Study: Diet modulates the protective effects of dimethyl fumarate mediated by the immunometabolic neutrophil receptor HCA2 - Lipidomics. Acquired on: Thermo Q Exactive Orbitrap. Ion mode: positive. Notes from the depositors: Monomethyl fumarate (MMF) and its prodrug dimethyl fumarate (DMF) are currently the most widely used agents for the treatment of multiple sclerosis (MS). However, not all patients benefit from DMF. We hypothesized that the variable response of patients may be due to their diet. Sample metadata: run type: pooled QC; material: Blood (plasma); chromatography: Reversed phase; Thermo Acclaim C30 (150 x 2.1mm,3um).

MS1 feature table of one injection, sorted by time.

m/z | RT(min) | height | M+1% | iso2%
834.526 | 8.32 | 6.5e5 | - | -
1237.844 | 8.32 | 5.2e5 | - | -
914.508 | 8.32 | 4.5e5 | 53 | -
982.498 | 8.32 | 3.3e5 | 46 | -
762.541 | 8.32 | 2.6e5 | 47 | -
794.510 | 8.32 | 2.5e5 | 46 | -
714.542 | 8.32 | 2.4e5 | 49 | -
836.493 | 8.32 | 2.0e5 | 60 | 41
622.480 | 8.32 | 2.0e5 | - | -
865.570 | 8.32 | 1.9e5 | 75 | -
760.564 | 8.32 | 1.8e5 | - | -
902.510 | 8.32 | 1.7e5 | - | -
762.504 | 8.32 | 1.6e5 | 61 | -
533.417 | 8.32 | 1.5e5 | - | -
787.604 | 8.32 | 1.4e5 | - | -
845.674 | 8.32 | 1.3e5 | - | -
870.613 | 8.32 | 9.2e4 | 155 | -
719.462 | 8.32 | 9.1e4 | - | -
822.600 | 8.32 | 8.7e4 | - | -
766.535 | 8.36 | 2.8e6 | 44 | -
650.522 | 8.36 | 2.3e5 | - | -
805.619 | 8.38 | 2.7e6 | - | -
827.597 | 8.38 | 7.9e5 | - | -
793.543 | 8.42 | 3.0e6 | - | -
964.522 | 8.42 | 2.1e6 | 50 | -
913.525 | 8.42 | 1.9e6 | - | -
570.545 | 8.42 | 1.6e6 | - | -
766.573 | 8.42 | 1.3e6 | 66 | -
792.549 | 8.42 | 1.2e6 | - | -
769.478 | 8.42 | 9.3e5 | 65 | -
1032.509 | 8.42 | 8.4e5 | 69 | -
865.620 | 8.42 | 8.0e5 | - | -
864.620 | 8.42 | 5.2e5 | - | -
783.514 | 8.42 | 4.6e5 | - | -
1508.122 | 8.42 | 3.2e5 | - | -
651.529 | 8.42 | 2.4e5 | - | -
1634.613 | 8.47 | 4.1e6 | - | -
844.521 | 8.47 | 3.9e6 | 51 | -
1583.113 | 8.47 | 3.7e6 | - | -
1128.835 | 8.47 | 3.7e6 | - | -
1702.095 | 8.47 | 3.4e6 | 128 | 77
1599.107 | 8.47 | 3.4e6 | 96 | -
1428.122 | 8.47 | 3.1e6 | 77 | 44
1562.110 | 8.47 | 2.3e6 | 104 | -
1585.104 | 8.47 | 2.2e6 | - | -
1588.127 | 8.47 | 2.1e6 | 98 | 42
1610.109 | 8.47 | 2.0e6 | 98 | -
1128.332 | 8.47 | 1.6e6 | - | -
1407.144 | 8.47 | 1.6e6 | - | -
1265.320 | 8.47 | 1.5e6 | 160 | -
829.049 | 8.47 | 1.5e6 | 43 | -
1162.329 | 8.47 | 1.5e6 | - | -
1624.123 | 8.47 | 1.4e6 | 93 | -
685.560 | 8.47 | 1.3e6 | 46 | -
1668.099 | 8.47 | 1.2e6 | 142 | -
886.506 | 8.47 | 1.2e6 | 52 | 50
817.559 | 8.47 | 1.1e6 | 115 | -
1248.321 | 8.47 | 1.1e6 | 80 | -
1574.106 | 8.47 | 1.0e6 | - | -
666.482 | 8.47 | 1.0e6 | 62 | -
910.548 | 8.47 | 9.5e5 | 61 | -
1719.084 | 8.47 | 9.1e5 | - | -
1219.825 | 8.47 | 8.5e5 | 173 | -
1576.124 | 8.47 | 7.7e5 | 99 | -
1551.113 | 8.47 | 7.3e5 | - | -
861.531 | 8.47 | 7.2e5 | 79 | -
1282.313 | 8.47 | 6.7e5 | 85 | -
1222.331 | 8.47 | 6.3e5 | - | -
594.485 | 8.47 | 5.7e5 | - | -
1260.820 | 8.47 | 5.2e5 | - | -
786.601 | 8.47 | 3.6e5 | - | -
806.467 | 8.51 | 2.8e6 | - | -
1213.827 | 8.51 | 2.0e6 | 160 | -
1596.123 | 8.51 | 1.2e6 | - | -
1647.619 | 8.51 | 1.1e6 | - | -
777.050 | 8.51 | 1.1e6 | - | -
1652.094 | 8.51 | 9.9e5 | 50 | -
1678.101 | 8.51 | 9.2e5 | - | -
716.556 | 8.51 | 8.8e5 | - | -
790.575 | 8.51 | 8.1e5 | - | -
1597.615 | 8.51 | 7.7e5 | 113 | -
741.529 | 8.51 | 7.5e5 | 68 | -
1728.107 | 8.51 | 7.2e5 | - | -
1182.329 | 8.51 | 4.3e5 | - | -
997.504 | 8.51 | 3.7e5 | - | -
776.577 | 8.57 | 2.6e6 | 42 | -
1557.129 | 8.57 | 2.3e6 | 65 | 38
1512.089 | 8.57 | 2.0e6 | - | -
1535.079 | 8.57 | 1.3e6 | - | -
802.593 | 8.57 | 1.2e6 | 54 | -
1193.344 | 8.57 | 1.0e6 | - | -
914.528 | 8.57 | 9.9e5 | - | -
1514.105 | 8.57 | 9.6e5 | - | -
1244.336 | 8.57 | 7.9e5 | 237 | -
922.552 | 8.62 | 3.9e6 | 60 | 17
599.502 | 8.62 | 2.1e6 | - | -
1687.145 | 8.62 | 1.3e6 | 51 | -
1567.193 | 8.62 | 1.3e6 | - | -
796.508 | 8.62 | 9.5e5 | - | -
990.542 | 8.62 | 6.6e5 | - | -
1544.200 | 8.62 | 5.8e5 | - | -
871.544 | 8.62 | 5.6e5 | - | -
842.056 | 8.62 | 5.1e5 | - | -
1417.849 | 8.62 | 4.2e5 | - | -
737.640 | 8.67 | 2.9e6 | - | -
828.613 | 8.67 | 1.7e6 | - | -
1400.823 | 8.67 | 7.1e5 | 82 | -
939.546 | 8.67 | 6.4e5 | - | -
522.596 | 8.67 | 6.4e5 | - | -
1560.092 | 8.71 | 1.3e6 | - | -
841.566 | 8.71 | 1.1e6 | - | -
625.517 | 8.76 | 1.7e6 | 41 | 19
814.570 | 8.76 | 1.4e6 | - | -
613.518 | 8.76 | 1.1e6 | - | -
826.595 | 8.76 | 7.6e5 | - | -
880.579 | 8.76 | 5.8e5 | - | -
623.502 | 8.80 | 2.9e6 | - | -
940.522 | 8.80 | 1.3e6 | - | -
1488.092 | 8.80 | 1.2e6 | - | -
820.525 | 8.85 | 3.2e6 | 63 | -
2343.671 | 8.85 | 2.9e6 | - | -
805.053 | 8.85 | 2.8e6 | - | -
1610.110 | 8.85 | 2.5e6 | 94 | -
1170.320 | 8.85 | 2.1e6 | 165 | -
745.478 | 8.85 | 1.0e6 | - | -
797.587 | 8.85 | 9.3e5 | - | -
1524.119 | 8.91 | 3.8e6 | 106 | -
1980.404 | 8.91 | 3.3e6 | - | -
2357.678 | 8.91 | 3.3e6 | - | -
1968.905 | 8.91 | 3.3e6 | - | -
1989.895 | 8.91 | 2.8e6 | 200 | -
2371.179 | 8.91 | 2.8e6 | - | -
793.556 | 8.91 | 2.4e6 | 88 | -
1620.098 | 8.91 | 2.4e6 | 193 | -
1229.321 | 8.91 | 2.3e6 | 197 | -
1622.113 | 8.91 | 2.2e6 | - | -
787.579 | 8.91 | 1.8e6 | - | -
1629.095 | 8.91 | 1.6e6 | 140 | -
2020.881 | 8.91 | 1.5e6 | - | -
1604.090 | 8.91 | 1.4e6 | 110 | -
575.501 | 8.91 | 1.2e6 | - | -
2437.665 | 8.91 | 1.2e6 | - | -
682.558 | 8.95 | 3.2e6 | - | -
1601.629 | 8.95 | 2.9e6 | - | -
1574.609 | 8.95 | 2.8e6 | 183 | -
1634.112 | 8.95 | 2.6e6 | - | -
790.539 | 8.95 | 1.9e6 | - | -
889.526 | 8.95 | 1.6e6 | - | -
1183.331 | 9.02 | 3.0e6 | 127 | -
1657.109 | 9.02 | 1.7e6 | - | -
601.518 | 9.07 | 3.8e6 | 47 | -
1967.900 | 9.07 | 3.5e6 | 140 | -
2319.667 | 9.07 | 2.2e6 | - | -
2346.173 | 9.07 | 2.0e6 | 374 | -
1584.108 | 9.07 | 1.5e6 | - | -
2002.384 | 9.07 | 1.1e6 | - | -
1490.112 | 9.13 | 4.4e6 | 83 | -
1171.332 | 9.13 | 3.9e6 | 187 | -
1907.909 | 9.13 | 3.6e6 | - | -
781.053 | 9.13 | 2.7e6 | - | -
2307.665 | 9.13 | 2.5e6 | - | -
2342.661 | 9.13 | 1.9e6 | - | -
1959.382 | 9.13 | 1.6e6 | 141 | -
817.617 | 9.13 | 1.2e6 | - | -
2355.674 | 9.13 | 1.1e6 | - | -
1606.099 | 9.17 | 4.4e6 | 95 | 36
2334.682 | 9.17 | 4.3e6 | 79 | 55
1572.104 | 9.17 | 3.5e6 | 199 | -
1920.909 | 9.17 | 3.1e6 | - | -
1908.407 | 9.17 | 2.7e6 | - | -
721.477 | 9.17 | 2.6e6 | - | -
1193.323 | 9.17 | 2.3e6 | 158 | -
769.559 | 9.17 | 2.2e6 | 77 | -
1972.884 | 9.17 | 2.1e6 | 99 | -
1948.387 | 9.17 | 2.1e6 | 145 | -
758.342 | 9.17 | 2.1e6 | - | -
1972.384 | 9.17 | 1.9e6 | - | -
2363.656 | 9.17 | 1.3e6 | 91 | -
1585.109 | 9.24 | 2.7e6 | 150 | -
1985.893 | 9.24 | 1.8e6 | - | -
1580.099 | 9.24 | 1.7e6 | 126 | -
2351.684 | 9.24 | 1.7e6 | - | -
1946.885 | 9.24 | 1.5e6 | - | -
758.781 | 9.24 | 1.4e6 | - | -
1955.912 | 9.30 | 3.9e6 | 125 | 84
1956.411 | 9.30 | 3.7e6 | 131 | -
1206.835 | 9.30 | 3.6e6 | 76 | -
1598.114 | 9.30 | 3.4e6 | - | -
1524.098 | 9.30 | 2.9e6 | - | -
1598.621 | 9.30 | 2.8e6 | - | -
2348.691 | 9.30 | 2.5e6 | - | -
783.066 | 9.30 | 1.9e6 | - | -
1526.107 | 9.30 | 1.8e6 | - | -
771.572 | 9.30 | 1.8e6 | - | -
1998.894 | 9.30 | 1.1e6 | - | -
1619.608 | 9.30 | 1.1e6 | - | -
1632.115 | 9.34 | 3.6e6 | 100 | 51
1198.354 | 9.34 | 1.9e6 | 138 | -
1219.840 | 9.34 | 1.7e6 | - | -
1658.129 | 9.34 | 1.2e6 | - | -
1240.328 | 9.34 | 1.0e6 | - | -
1253.836 | 9.34 | 8.2e5 | - | -
625.518 | 9.40 | 3.3e6 | 39 | -
577.519 | 9.40 | 3.0e6 | - | -
822.539 | 9.40 | 2.1e6 | 63 | -
793.559 | 9.40 | 1.6e6 | 126 | -
816.590 | 9.40 | 1.4e6 | - | -
942.540 | 9.40 | 1.3e6 | - | -
854.571 | 9.40 | 1.2e6 | 50 | -
788.519 | 9.40 | 9.6e5 | - | -
807.070 | 9.40 | 7.8e5 | - | -
1657.117 | 9.40 | 6.3e5 | - | -
864.521 | 9.40 | 6.2e5 | - | -
862.552 | 9.40 | 6.2e5 | - | -
865.528 | 9.45 | 2.1e6 | 47 | -
717.591 | 9.45 | 2.0e6 | 37 | -
842.627 | 9.45 | 1.8e6 | 70 | 28
916.523 | 9.45 | 1.7e6 | 37 | -
891.541 | 9.45 | 1.4e6 | 43 | -
842.567 | 9.45 | 1.2e6 | - | -
846.598 | 9.45 | 1.1e6 | - | -
720.554 | 9.49 | 3.3e6 | 43 | -
984.515 | 9.49 | 7.8e5 | - | -
864.609 | 9.49 | 5.9e5 | - | -
690.541 | 9.49 | 4.8e5 | - | -
1533.155 | 9.53 | 4.4e6 | 84 | 49
860.572 | 9.53 | 1.2e6 | - | -
1528.201 | 9.58 | 3.7e6 | 76 | -
575.502 | 9.58 | 3.3e6 | 44 | -
898.553 | 9.58 | 3.0e6 | 63 | -
753.670 | 9.58 | 1.9e6 | 41 | -
846.541 | 9.58 | 1.4e6 | 42 | -
1194.871 | 9.58 | 1.4e6 | 125 | -
1207.873 | 9.58 | 1.3e6 | 74 | -
1601.158 | 9.58 | 1.2e6 | - | -
1623.151 | 9.58 | 9.3e5 | - | -
1627.156 | 9.58 | 9.3e5 | 90 | -
1182.362 | 9.58 | 8.8e5 | 114 | -
1222.355 | 9.58 | 8.3e5 | 99 | -
1582.167 | 9.58 | 8.0e5 | - | -
1682.126 | 9.58 | 7.1e5 | 120 | -
868.641 | 9.58 | 6.2e5 | - | -
966.541 | 9.58 | 4.2e5 | - | -
1229.866 | 9.58 | 3.2e5 | - | -
1796.100 | 9.63 | 3.3e6 | 103 | 58
1717.118 | 9.63 | 3.3e6 | 94 | 57
1638.141 | 9.63 | 3.2e6 | 105 | -
1662.150 | 9.63 | 2.8e6 | 95 | 67
1684.135 | 9.63 | 1.8e6 | 82 | -
1645.114 | 9.63 | 1.8e6 | 110 | 53
1739.101 | 9.63 | 1.5e6 | 121 | 72
751.600 | 9.63 | 1.3e6 | - | -
1667.101 | 9.63 | 1.2e6 | - | -
341.304 | 9.63 | 9.6e5 | - | -
1669.116 | 9.63 | 8.6e5 | 96 | -
1702.120 | 9.63 | 7.1e5 | 50 | -
1605.161 | 9.63 | 6.7e5 | - | -
791.082 | 9.63 | 5.9e5 | - | -
1557.161 | 9.63 | 5.8e5 | 105 | -
867.633 | 9.63 | 5.7e5 | - | -
1687.127 | 9.63 | 5.6e5 | - | -
1728.108 | 9.63 | 4.8e5 | - | -
931.527 | 9.70 | 4.0e6 | 58 | 19
742.537 | 9.70 | 4.0e6 | 39 | 13
1693.121 | 9.70 | 2.8e6 | 109 | -
601.519 | 9.70 | 1.9e6 | 32 | -
1818.082 | 9.70 | 1.6e6 | 120 | 62
1715.103 | 9.70 | 1.4e6 | 123 | -
784.682 | 9.70 | 1.3e6 | - | -
1840.066 | 9.70 | 1.0e6 | 105 | 67
1210.353 | 9.70 | 9.0e5 | 146 | -
1677.124 | 9.70 | 7.5e5 | - | -
1706.122 | 9.70 | 5.4e5 | - | -
1553.129 | 9.70 | 5.3e5 | - | -
1650.140 | 9.70 | 5.1e5 | - | -
1235.862 | 9.70 | 4.9e5 | 106 | -
1598.152 | 9.70 | 4.7e5 | - | -
1245.852 | 9.70 | 4.7e5 | - | -
1752.110 | 9.70 | 4.5e5 | - | -
768.550 | 9.75 | 2.0e6 | 56 | -
814.570 | 9.75 | 1.5e6 | 48 | -
840.586 | 9.75 | 1.1e6 | 56 | -
1574.143 | 9.75 | 7.2e5 | 141 | -
819.066 | 9.75 | 5.8e5 | 56 | -
716.557 | 9.75 | 5.7e5 | - | -
1067.504 | 9.75 | 4.4e5 | - | -
256.299 | 9.75 | 3.5e5 | - | -
788.556 | 9.80 | 3.9e6 | 51 | -
774.544 | 9.80 | 1.0e6 | 41 | -
784.646 | 9.80 | 9.1e5 | - | -
1660.136 | 9.80 | 3.8e5 | - | -
692.559 | 9.85 | 2.6e6 | 44 | 11
924.570 | 9.85 | 1.5e6 | 52 | -
1580.161 | 9.85 | 6.2e5 | 94 | -
714.541 | 9.85 | 5.6e5 | - | -
1604.157 | 9.85 | 5.5e5 | - | -
577.519 | 9.85 | 3.9e5 | - | -
880.591 | 9.89 | 4.2e6 | 50 | 17
829.619 | 9.89 | 3.7e6 | 43 | 14
886.552 | 9.89 | 2.9e6 | - | -
885.547 | 9.89 | 2.7e6 | - | -
863.562 | 9.89 | 1.9e6 | 45 | -
907.529 | 9.89 | 1.9e6 | 42 | -
975.518 | 9.89 | 6.2e5 | 76 | -
1072.307 | 9.89 | 5.8e5 | 106 | 92
897.606 | 9.89 | 3.8e5 | 53 | -
637.481 | 9.89 | 3.2e5 | - | -
954.542 | 9.89 | 3.0e5 | 46 | -
992.508 | 9.89 | 2.2e5 | - | -
822.600 | 9.94 | 4.2e6 | 52 | 17
812.545 | 9.94 | 8.3e5 | 42 | -
1043.504 | 9.94 | 4.2e5 | - | -
903.546 | 9.94 | 2.4e5 | - | -
383.330 | 9.94 | 1.5e5 | - | -
979.556 | 9.94 | 1.4e5 | - | -
1022.530 | 9.94 | 1.3e5 | - | -
838.510 | 9.94 | 1.1e5 | - | -
711.566 | 9.98 | 2.4e6 | 45 | 10
570.547 | 9.98 | 1.7e6 | 42 | -
1469.013 | 9.98 | 8.4e5 | 104 | 46
535.433 | 9.98 | 4.9e5 | - | -
1495.027 | 9.98 | 4.8e5 | - | -
804.612 | 9.98 | 4.7e5 | 40 | -
872.539 | 9.98 | 4.6e5 | 47 | -
844.623 | 9.98 | 4.5e5 | 69 | -
1448.035 | 9.98 | 4.1e5 | - | -
755.531 | 9.98 | 3.7e5 | - | -
1442.998 | 9.98 | 3.5e5 | 109 | -
1438.044 | 9.98 | 3.0e5 | 78 | -
701.410 | 10.02 | 4.2e6 | 47 | 14
723.509 | 10.02 | 3.9e6 | 38 | -
495.266 | 10.02 | 3.8e6 | 34 | -
721.507 | 10.02 | 3.8e6 | - | -
722.503 | 10.02 | 3.6e6 | - | -
766.539 | 10.02 | 3.2e6 | 48 | -
718.575 | 10.02 | 2.6e6 | 41 | -
726.463 | 10.02 | 2.4e6 | 52 | -
1197.881 | 10.02 | 2.0e6 | 92 | 41
1384.953 | 10.02 | 1.4e6 | 87 | -
625.519 | 10.02 | 8.5e5 | 39 | -
439.203 | 10.02 | 6.8e5 | - | -
667.445 | 10.02 | 5.5e5 | - | -
788.520 | 10.02 | 5.3e5 | - | -
810.500 | 10.02 | 4.9e5 | - | -
736.543 | 10.02 | 4.2e5 | 48 | -
851.519 | 10.02 | 2.9e5 | - | -
867.585 | 10.02 | 2.7e5 | - | -
327.078 | 10.02 | 2.6e5 | - | -
984.514 | 10.02 | 1.7e5 | - | -
767.631 | 10.02 | 1.3e5 | - | -
1223.896 | 10.07 | 1.8e6 | 84 | 33
687.495 | 10.07 | 1.2e6 | 44 | -
651.535 | 10.07 | 7.3e5 | 41 | -
682.539 | 10.07 | 5.3e5 | 50 | -
609.524 | 10.07 | 4.3e5 | - | -
615.534 | 10.07 | 2.3e5 | - | -
916.522 | 10.07 | 2.3e5 | - | -
665.515 | 10.07 | 2.1e5 | - | -
561.449 | 10.11 | 9.6e5 | 40 | -
703.470 | 10.11 | 1.0e5 | - | -
858.559 | 10.15 | 1.3e6 | 55 | -
764.558 | 10.15 | 1.2e6 | 45 | -
886.631 | 10.15 | 4.1e5 | 64 | -
998.527 | 10.15 | 3.8e5 | - | -
792.552 | 10.15 | 3.7e5 | - | -
793.555 | 10.15 | 3.4e5 | - | -
926.547 | 10.15 | 3.1e5 | - | -
994.534 | 10.15 | 2.6e5 | - | -
1457.013 | 10.15 | 2.2e5 | - | -
521.456 | 10.15 | 1.5e5 | - | -
429.373 | 10.15 | 1.3e5 | - | -
862.554 | 10.19 | 3.1e6 | - | -
771.600 | 10.19 | 1.6e6 | - | -
746.510 | 10.19 | 9.0e5 | - | -
930.543 | 10.19 | 6.2e5 | 54 | -
879.543 | 10.19 | 5.8e5 | 43 | -
852.525 | 10.19 | 3.2e5 | - | -
1066.519 | 10.19 | 2.9e5 | - | -
1020.551 | 10.19 | 2.1e5 | - | -
338.341 | 10.19 | 1.0e5 | - | -
884.575 | 10.23 | 1.1e6 | 51 | -
810.538 | 10.23 | 6.5e5 | - | -
952.561 | 10.23 | 3.2e5 | - | -
827.638 | 10.23 | 2.1e5 | - | -
868.649 | 10.23 | 1.9e5 | - | -
942.541 | 10.29 | 1.6e6 | 53 | 21
822.540 | 10.29 | 1.5e6 | 47 | -
820.582 | 10.29 | 1.5e6 | 55 | -
891.542 | 10.29 | 1.5e6 | 46 | -
784.510 | 10.29 | 1.4e6 | 53 | -
1010.529 | 10.29 | 8.9e5 | 56 | -
1578.172 | 10.29 | 8.3e5 | 99 | 84
1600.165 | 10.29 | 7.4e5 | 98 | 96
1556.168 | 10.29 | 7.3e5 | - | -
864.524 | 10.29 | 7.1e5 | - | -
1574.150 | 10.29 | 5.6e5 | 93 | -
843.635 | 10.29 | 5.3e5 | - | -
740.558 | 10.29 | 4.7e5 | - | -
968.560 | 10.29 | 4.5e5 | 69 | 25
1078.517 | 10.29 | 4.4e5 | 65 | -
